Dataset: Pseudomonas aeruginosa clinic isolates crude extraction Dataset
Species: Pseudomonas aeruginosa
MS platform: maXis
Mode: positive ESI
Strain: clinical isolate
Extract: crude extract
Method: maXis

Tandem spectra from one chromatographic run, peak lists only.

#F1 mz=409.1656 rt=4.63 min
minor (5-20%): 66.0452; 141.0624; 197.0562; 211.0764; 256.0848; 340.2184; 353.2156 | major (20-50%): 223.9211; 316.8470; 334.8527; 358.2270 | dominant (>50%): 321.2001; 339.2125; 409.1634

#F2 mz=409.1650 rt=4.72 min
minor (5-20%): 252.8674; 341.2313 | major (20-50%): 116.0672; 274.8836; 312.8673; 316.8432; 322.2055; 340.2149; 350.8707; 352.8600; 370.8727 | dominant (>50%): 321.2017; 339.2119; 409.1655

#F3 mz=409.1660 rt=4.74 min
minor (5-20%): 215.9182 | major (20-50%): 181.0499; 261.9846; 292.8962; 316.8418; 334.8529; 352.8615; 357.2247; 358.2173; 368.8874; 370.8926 | dominant (>50%): 321.2027; 339.2113; 409.1641

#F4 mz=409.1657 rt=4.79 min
minor (5-20%): 274.8859; 316.8544; 341.2238 | major (20-50%): 321.2013; 321.3720; 322.2037; 334.8522; 340.2174; 350.8682; 352.8654; 358.2179; 370.8762 | dominant (>50%): 339.2130; 409.1658

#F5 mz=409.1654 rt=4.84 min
minor (5-20%): 201.0796; 225.8981; 336.1979; 354.8710; 370.7603 | major (20-50%): 279.0863; 321.2033; 322.2045; 334.8585; 340.2187; 357.2231; 370.8681 | dominant (>50%): 339.2142; 409.1652

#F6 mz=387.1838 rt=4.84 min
minor (5-20%): 116.0650; 183.0669; 225.8801; 227.0385; 231.0718; 235.8529; 258.9479; 275.0604; 290.8931; 316.8364; 318.8951 | major (20-50%): 219.0872; 331.1222 | dominant (>50%): 175.0103

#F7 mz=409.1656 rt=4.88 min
minor (5-20%): 259.0179 | major (20-50%): 183.0653; 201.0723; 219.0828; 237.0969; 285.0293; 316.8394; 321.2043; 322.2058; 339.2133; 340.2179; 357.2190; 363.2006 | dominant (>50%): 409.1667

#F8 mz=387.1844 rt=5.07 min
minor (5-20%): 147.1156; 149.9557; 176.0126; 227.0421; 231.0767; 241.0620; 275.0610; 301.1891; 328.8784; 332.1292; 332.8558; 357.8566 | major (20-50%): 331.1230 | dominant (>50%): 175.0113

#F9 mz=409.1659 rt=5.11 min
minor (5-20%): 92.8738; 153.0158; 196.9110; 282.1383; 307.1070; 310.9163; 314.8478; 334.8507; 350.8744; 352.8668; 357.2217 | major (20-50%): 321.2006; 339.2121 | dominant (>50%): 409.1663

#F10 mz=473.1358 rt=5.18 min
trace (<5%): 260.1688; 275.8988; 309.1250; 350.3596; 369.1764; 461.1489 | minor (5-20%): 269.1577; 343.0888; 375.0815; 409.8730; 410.1680; 414.8598 | dominant (>50%): 409.1646; 473.1318

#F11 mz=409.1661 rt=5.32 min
trace (<5%): 269.0272; 307.0686; 318.7246; 339.7265; 396.7024 | minor (5-20%): 274.8835; 281.8945; 321.2030; 332.8567; 335.8625; 339.2104; 350.8660; 370.8782 | dominant (>50%): 409.1653

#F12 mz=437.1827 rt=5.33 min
minor (5-20%): 174.0504; 191.0546; 245.9006; 282.8839; 296.8657; 298.0629; 304.9964; 360.8542; 368.8757; 374.1806; 377.1800; 390.1494; 416.8473 | dominant (>50%): 437.1825

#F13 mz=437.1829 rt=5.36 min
minor (5-20%): 206.8498; 212.2020; 248.9556; 266.9596; 293.9359; 295.3665; 307.2271; 312.8818; 318.8702; 335.9828; 342.8388; 397.8839 | major (20-50%): 191.0516 | dominant (>50%): 437.1828

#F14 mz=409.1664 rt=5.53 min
trace (<5%): 141.1262; 195.1871; 203.1646; 264.1623; 316.8396; 351.8653; 352.8601; 357.2193; 370.8768; 371.8756 | minor (5-20%): 321.2014; 339.2114; 340.2140 | dominant (>50%): 409.1650

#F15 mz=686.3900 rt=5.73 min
trace (<5%): 216.2720; 288.1876; 305.1581; 409.1646; 437.1897; 522.7653 | minor (5-20%): 271.1827; 272.2872; 273.1982; 274.1722; 275.1733; 307.1498 | major (20-50%): 270.1787 | dominant (>50%): 272.1948

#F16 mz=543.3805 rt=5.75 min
trace (<5%): 205.8983; 209.0152; 274.1985; 284.1908; 288.1859; 329.9698; 383.2926; 393.8157; 437.1824; 446.8611 | minor (5-20%): 271.1819; 273.1978 | major (20-50%): 270.1791 | dominant (>50%): 272.1944

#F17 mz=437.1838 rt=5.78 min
minor (5-20%): 197.0925; 211.0793; 271.8566; 279.1860; 307.0094; 323.0251; 357.1609; 360.8459; 371.8641; 380.8614; 389.1835; 423.1943; 428.8310 | dominant (>50%): 437.1851

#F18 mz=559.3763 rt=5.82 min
trace (<5%): 202.2046; 270.0036; 271.1819; 286.1740; 290.1968; 339.2098; 438.7943; 472.7207 | minor (5-20%): 270.1781; 274.1998 | major (20-50%): 273.1970; 289.1911 | dominant (>50%): 272.1940; 288.1881

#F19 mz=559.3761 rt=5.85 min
minor (5-20%): 125.1238; 271.1842; 283.0779; 315.9608; 339.2061; 415.3015; 498.1095; 498.4736 | major (20-50%): 273.2005; 289.1931; 498.7756 | dominant (>50%): 270.1747; 272.1938; 288.1883

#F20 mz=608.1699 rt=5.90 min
minor (5-20%): 368.0282; 423.4889 | major (20-50%): 260.1529; 338.2961; 369.0318; 421.1631; 491.1406; 503.1650; 504.1796; 507.1250; 574.1729 | dominant (>50%): 349.0162; 367.0288; 608.1703

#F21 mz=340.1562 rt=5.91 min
minor (5-20%): 109.0306; 152.1485; 186.0538; 230.9333; 242.9216; 258.1004; 278.8995; 284.8636; 299.9030 | major (20-50%): 190.0271; 321.2018; 323.3068; 338.2928 | dominant (>50%): 322.3025

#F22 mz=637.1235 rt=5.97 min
minor (5-20%): 175.0583; 261.1639; 276.9268; 294.9347; 299.9944; 333.9822; 459.0927; 534.0730; 538.0770; 559.1461; 637.1193 | major (20-50%): 260.1587; 537.0779 | dominant (>50%): 536.0763

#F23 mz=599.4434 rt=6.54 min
trace (<5%): 186.9204; 301.7486; 302.2326; 306.1909; 314.2009; 316.2183; 317.1322; 321.1989; 418.4204; 481.8067 | minor (5-20%): 298.2080; 299.2139 | major (20-50%): 301.2270 | dominant (>50%): 300.2259

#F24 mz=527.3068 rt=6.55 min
minor (5-20%): 187.0535; 212.1298; 229.1337; 242.1458; 253.1426; 270.1759; 354.8153; 358.1854; 382.2534 | major (20-50%): 169.0411; 211.1240 | dominant (>50%): 357.1790; 381.2525; 527.3073

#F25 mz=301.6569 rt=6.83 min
major (20-50%): 93.0061; 102.9474; 129.0509; 191.8777; 197.0813; 203.0200; 241.1022; 245.0296; 257.1458; 287.1124 | dominant (>50%): 175.0581; 209.0784; 227.0863; 245.1009

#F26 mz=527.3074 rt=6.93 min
minor (5-20%): 127.0468; 184.0733; 252.1657; 363.2499; 392.8216; 478.7901; 509.3013 | major (20-50%): 187.0501; 358.1813; 382.2551 | dominant (>50%): 211.1247; 357.1803; 381.2492; 527.3085

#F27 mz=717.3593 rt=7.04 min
minor (5-20%): 188.9984; 245.0227; 305.1164; 357.1071; 381.2533; 391.0805; 391.1546; 401.1877; 409.1592; 537.2158; 571.3017; 714.4015 | major (20-50%): 717.3557 | dominant (>50%): 715.3721

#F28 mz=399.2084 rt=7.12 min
minor (5-20%): 96.9957; 110.9757; 111.0420; 114.0106; 123.0522; 157.9952; 203.0207; 207.1273; 255.1228; 266.0925; 275.1362; 303.0665 | major (20-50%): 159.0002 | dominant (>50%): 311.2868

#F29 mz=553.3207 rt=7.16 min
minor (5-20%): 162.9930; 293.2305; 300.1682; 326.1822; 432.8467; 448.0506; 470.7507; 551.3329 | major (20-50%): 211.1255; 357.1781; 358.1826; 408.2655 | dominant (>50%): 407.2661; 553.3207

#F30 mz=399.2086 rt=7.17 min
minor (5-20%): 98.8676; 142.1844; 188.0370; 199.1952; 273.1301; 276.8578; 303.8600; 312.8712; 356.8602 | major (20-50%): 263.1846; 311.2802; 315.1835; 356.2217 | dominant (>50%): 159.0028
